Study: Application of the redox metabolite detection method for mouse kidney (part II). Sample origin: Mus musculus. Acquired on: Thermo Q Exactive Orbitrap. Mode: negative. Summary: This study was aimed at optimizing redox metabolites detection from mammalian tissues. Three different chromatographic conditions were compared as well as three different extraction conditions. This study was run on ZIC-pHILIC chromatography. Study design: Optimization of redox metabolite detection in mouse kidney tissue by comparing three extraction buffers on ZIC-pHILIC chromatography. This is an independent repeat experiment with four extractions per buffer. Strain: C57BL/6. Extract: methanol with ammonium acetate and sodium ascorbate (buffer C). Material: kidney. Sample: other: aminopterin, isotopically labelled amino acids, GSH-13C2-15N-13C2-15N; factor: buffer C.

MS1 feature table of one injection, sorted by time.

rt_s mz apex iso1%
196 232.925 9.1e4 -
196 370.581 8.8e4 -
196 267.029 7.8e4 -
196 105.056 7.8e4 -
196 379.054 7.6e4 -
198 174.077 2.5e5 -
198 174.023 2.1e5 -
198 210.008 2.1e5 -
198 200.995 1.1e5 -
198 74.025 1.0e5 -
198 381.229 9.9e4 -
198 204.981 7.6e4 -
199 259.039 3.8e5 14
200 87.045 5.9e5 -
200 284.163 8.0e4 -
202 261.088 1.0e5 -
203 89.024 6.4e5 -
203 151.051 5.7e5 -
203 321.156 2.2e5 17
203 231.135 2.0e5 15
203 88.988 1.1e5 -
203 213.012 1.1e5 -
203 276.018 1.0e5 -
205 91.022 6.9e5 -
205 231.077 5.7e5 16
205 122.968 2.6e5 -
205 186.077 1.5e5 -
205 125.900 8.1e4 -
206 206.030 1.0e5 -
206 215.067 1.0e5 -
206 203.067 1.0e5 -
209 117.019 7.1e5 -
209 113.036 5.6e5 -
209 172.958 3.6e5 -
209 135.030 3.4e5 -
209 168.030 2.6e5 -
209 193.062 1.7e5 -
209 240.034 1.5e5 -
209 258.062 1.2e5 -
209 188.939 1.1e5 -
209 229.035 7.4e4 -
211 138.056 1.4e5 -
211 204.913 1.3e5 -
212 161.009 6.4e5 7
212 142.051 5.2e5 9
212 137.036 3.0e5 -
212 225.150 1.1e5 -
212 180.034 1.1e5 -
212 152.035 1.0e5 -
212 198.954 1.0e5 -
212 336.139 9.7e4 -
212 258.921 8.2e4 -
214 251.104 1.3e5 19
215 335.135 4.4e5 -
215 283.082 3.4e5 -
215 161.082 1.4e5 -
215 133.014 1.1e5 -
215 232.119 8.2e4 -
217 191.083 2.5e5 -
217 194.046 1.3e5 -
218 158.028 6.8e5 -
218 147.066 1.1e5 -
218 114.056 1.1e5 -
218 196.867 7.5e4 -
220 145.051 5.3e5 -
220 128.018 4.9e5 -
220 304.097 3.0e5 19
220 158.119 1.6e5 -
220 211.072 1.3e5 -
220 156.013 1.3e5 -
220 229.119 1.1e5 -
220 185.009 1.1e5 -
221 279.996 1.4e5 -
221 173.082 8.0e4 -
221 294.098 7.2e4 -
223 103.040 4.2e5 -
223 306.049 2.0e5 -
223 290.063 1.2e5 -
223 252.088 1.0e5 -
223 364.074 9.7e4 -
223 125.900 7.9e4 -
224 255.089 6.1e5 17
224 167.046 1.0e5 -
226 105.936 2.7e5 -
226 204.067 2.4e5 -
227 236.005 3.6e5 7
227 363.573 3.5e5 -
227 220.065 2.6e5 -
227 172.062 2.5e5 -
227 339.084 1.6e5 19
227 264.111 1.0e5 -
227 116.929 8.6e4 -
229 316.050 3.8e5 -
229 127.004 1.3e5 -
229 184.081 7.3e4 -
230 245.030 3.0e5 -
230 247.034 2.7e5 -
230 133.041 2.6e5 -
230 274.093 1.4e5 -
230 141.067 8.5e4 -
